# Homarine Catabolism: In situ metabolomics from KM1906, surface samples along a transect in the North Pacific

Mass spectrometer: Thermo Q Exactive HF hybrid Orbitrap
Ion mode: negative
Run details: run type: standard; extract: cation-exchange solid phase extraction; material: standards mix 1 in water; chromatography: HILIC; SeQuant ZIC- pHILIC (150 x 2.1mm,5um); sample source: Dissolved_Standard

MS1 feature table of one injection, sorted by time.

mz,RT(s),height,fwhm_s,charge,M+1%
287.953,1115,1.3e5,22,-,-
99.008,1115,6.5e4,23,-,-
186.158,1116,6.5e4,18,-,-
396.970,1116,5.7e4,11,-,-
61.017,1117,9.1e4,13,-,-
214.080,1118,4.8e5,121,-,-
122.035,1118,3.2e5,4,-,-
189.113,1118,8.1e4,106,-,-
217.072,1118,7.6e4,18,-,-
196.976,1118,7.2e4,32,-,-
227.046,1119,9.8e4,16,-,-
61.001,1120,2.8e5,27,-,-
274.881,1120,8.0e4,26,-,-
335.902,1120,7.6e4,23,-,-
158.016,1120,7.0e4,18,-,-
61.009,1120,6.4e4,15,-,-
96.976,1121,4.6e5,13,-,-
138.940,1121,1.2e5,73,-,-
271.228,1121,1.1e5,27,-,-
164.035,1121,6.4e4,22,-,-
118.926,1121,6.3e4,16,-,-
91.029,1122,4.9e5,7,-,-
212.132,1122,1.2e5,73,-,-
156.996,1122,8.2e4,65,-,-
407.902,1122,5.7e4,7,-,-
226.874,1123,1.3e5,20,-,-
72.008,1123,6.6e4,14,-,-
147.067,1123,2.6e5,7,-,-
114.019,1123,2.2e5,77,-,-
149.046,1123,2.2e5,6,-,-
111.019,1123,1.9e5,12,-,-
152.046,1123,1.8e5,7,-,-
140.046,1123,1.6e5,10,-,-
96.056,1123,1.4e5,8,-,-
99.019,1123,1.4e5,57,-,-
166.061,1123,1.3e5,13,-,-
123.019,1123,1.3e5,17,-,-
134.071,1123,1.2e5,6,-,-
116.034,1123,1.1e5,23,-,-
94.004,1123,1.1e5,8,-,-
205.072,1123,9.8e4,20,-,-
98.035,1123,9.7e4,8,-,-
184.062,1123,9.5e4,13,-,-
100.039,1123,8.9e4,17,-,-
139.050,1123,8.7e4,10,-,-
219.088,1123,7.6e4,5,-,-
93.019,1123,7.5e4,12,-,-
151.050,1123,7.3e4,11,-,-
146.024,1123,7.1e4,74,-,-
185.118,1123,7.0e4,14,-,-
225.089,1123,6.9e4,8,-,-
160.062,1123,6.6e4,9,-,-
169.123,1123,6.5e4,27,-,-
110.024,1123,5.6e4,14,-,-
209.975,1124,7.6e4,31,-,-
135.035,1124,6.6e4,19,-,-
203.056,1124,5.7e4,9,-,-
93.008,1125,1.8e5,9,-,-
146.035,1125,1.4e5,14,-,-
150.030,1125,1.1e5,33,-,-
138.030,1125,1.0e5,8,-,-
119.060,1125,8.6e4,14,-,-
127.050,1125,7.5e4,9,-,-
180.077,1125,7.5e4,9,-,-
175.097,1125,7.3e4,9,-,-
175.024,1125,5.6e4,8,-,-
163.062,1126,4.4e5,12,-,-
105.045,1126,3.9e5,12,-,-
91.021,1126,3.9e5,119,-,-
157.051,1126,3.1e5,12,-,-
160.051,1126,1.8e5,12,-,-
243.197,1126,1.1e5,39,-,-
89.013,1126,8.8e4,14,-,-
135.055,1126,8.8e4,11,-,-
179.057,1126,7.8e4,9,-,-
215.082,1126,7.7e4,8,-,-
165.077,1126,7.7e4,21,-,-
120.019,1126,7.5e4,10,-,-
189.040,1126,6.8e4,14,-,-
396.866,1126,6.7e4,9,-,-
160.892,1126,5.7e4,8,-,-
146.071,1127,1.4e5,23,-,-
211.277,1127,1.1e5,86,-,-
173.008,1127,1.1e5,41,-,-
199.007,1127,7.9e4,7,-,-
95.975,1127,6.0e4,11,-,-
212.017,1128,1.3e5,106,-,-
299.259,1128,9.9e4,80,-,-
116.958,1129,5.4e4,11,-,-
61.001,1130,2.9e5,11,-,-
199.097,1130,9.4e4,108,-,-
138.943,1130,9.0e4,73,-,-
313.931,1130,8.0e4,11,-,-
233.924,1130,7.7e4,10,-,-
102.063,1130,7.3e4,45,-,-
66.009,1131,4.8e5,5,-,-
121.051,1131,4.7e5,5,-,-
150.066,1131,4.6e5,4,-,-
107.024,1131,4.3e5,5,-,-
130.040,1131,4.3e5,5,-,-
95.024,1131,4.0e5,4,-,-
81.045,1131,4.0e5,15,-,-
118.040,1131,3.9e5,5,-,-
82.040,1131,3.7e5,4,-,-
110.035,1131,3.6e5,4,-,-
65.997,1131,3.5e5,5,-,-
123.055,1131,3.5e5,5,-,-
159.067,1131,3.5e5,5,-,-
108.019,1131,3.5e5,5,-,-
157.051,1131,3.5e5,5,-,-
124.051,1131,3.4e5,4,-,-
186.078,1131,3.0e5,8,-,-
162.066,1131,3.0e5,5,-,-
133.051,1131,2.8e5,5,-,-
111.055,1131,2.8e5,4,-,-
149.046,1131,2.5e5,4,-,-
177.077,1131,2.1e5,5,-,-
144.056,1131,2.1e5,5,-,-
97.040,1131,2.1e5,17,-,-
90.009,1131,2.0e5,6,-,-
202.073,1131,1.8e5,5,-,-
173.046,1131,1.8e5,8,-,-
67.029,1131,1.7e5,9,-,-
172.062,1131,1.5e5,5,-,-
84.019,1131,1.5e5,9,-,-
190.073,1131,1.4e5,18,-,-
216.089,1131,1.4e5,17,-,-
133.040,1131,1.3e5,5,-,-
113.035,1131,1.3e5,25,-,-
74.024,1131,1.3e5,22,-,-
201.077,1131,1.2e5,7,-,-
191.093,1131,1.1e5,25,-,-
227.049,1131,1.0e5,29,-,-
133.059,1131,1.0e5,21,-,-
159.030,1131,9.4e4,15,-,-
185.082,1131,8.9e4,26,-,-
204.088,1131,8.9e4,14,-,-
174.066,1131,8.4e4,10,-,-
118.998,1131,8.2e4,10,-,-
158.016,1131,8.1e4,15,-,-
112.039,1131,6.0e4,7,-,-
141.000,1132,2.4e5,51,-,-
111.936,1132,2.3e5,55,-,-
203.056,1132,6.2e4,8,-,-
100.003,1132,6.2e4,14,-,-
215.128,1132,6.1e4,11,-,-
203.129,1133,5.4e4,11,-,-
96.976,1134,4.5e5,16,-,-
308.855,1134,9.5e4,7,-,-
336.899,1134,2.6e5,330,-,-
164.951,1134,1.0e5,71,-,-
398.873,1134,7.9e4,16,-,-
335.902,1134,6.6e4,8,-,-
186.933,1135,2.1e5,91,-,-
414.876,1135,8.0e4,107,-,-
100.039,1135,5.4e4,8,-,-
61.017,1136,1.5e5,9,-,-
226.875,1136,1.3e5,22,-,-
201.149,1136,1.2e5,98,-,-
156.954,1136,8.3e4,78,-,-
339.904,1136,6.1e4,56,-,-
175.024,1137,8.7e4,11,-,-
341.109,1137,7.7e4,11,-,-
313.811,1137,6.8e4,13,-,-
212.237,1137,6.4e4,5,-,-
96.959,1138,4.3e5,10,-,-
318.848,1138,9.2e4,33,-,-
159.011,1138,5.2e4,6,-,-
195.086,1139,8.3e4,18,-,-
227.046,1140,1.0e5,11,-,-
141.091,1140,6.6e4,18,-,-
96.976,1141,4.1e5,4,-,-
407.902,1142,8.9e4,23,-,-
155.107,1142,7.9e4,25,-,-
168.963,1142,6.6e4,5,-,-
365.931,1142,5.4e4,13,-,-
160.892,1143,6.4e4,5,-,-
131.082,1144,1.5e5,39,-,-
132.029,1144,7.1e4,39,-,-
227.129,1144,6.5e4,11,-,-
93.017,1144,5.6e4,10,-,-
89.990,1144,5.4e4,12,-,-
63.961,1144,5.2e4,11,-,-
122.035,1145,2.6e5,7,-,-
436.858,1145,5.3e4,6,-,-
92.049,1145,2.5e5,57,-,-
61.001,1146,2.7e5,14,-,-
186.158,1146,8.7e4,38,-,-
151.039,1146,7.4e4,21,-,-
341.109,1146,6.5e4,26,-,-
314.858,1147,8.6e4,9,-,-
311.169,1147,8.5e4,42,-,-
237.124,1147,6.9e4,9,-,-
209.975,1147,6.7e4,8,-,-
113.060,1148,6.7e4,52,-,-
96.976,1149,4.4e5,22,-,-
212.131,1149,1.1e5,13,-,-
234.932,1149,8.8e4,31,-,-
484.880,1149,8.2e4,14,-,-
98.035,1149,6.0e4,22,-,-
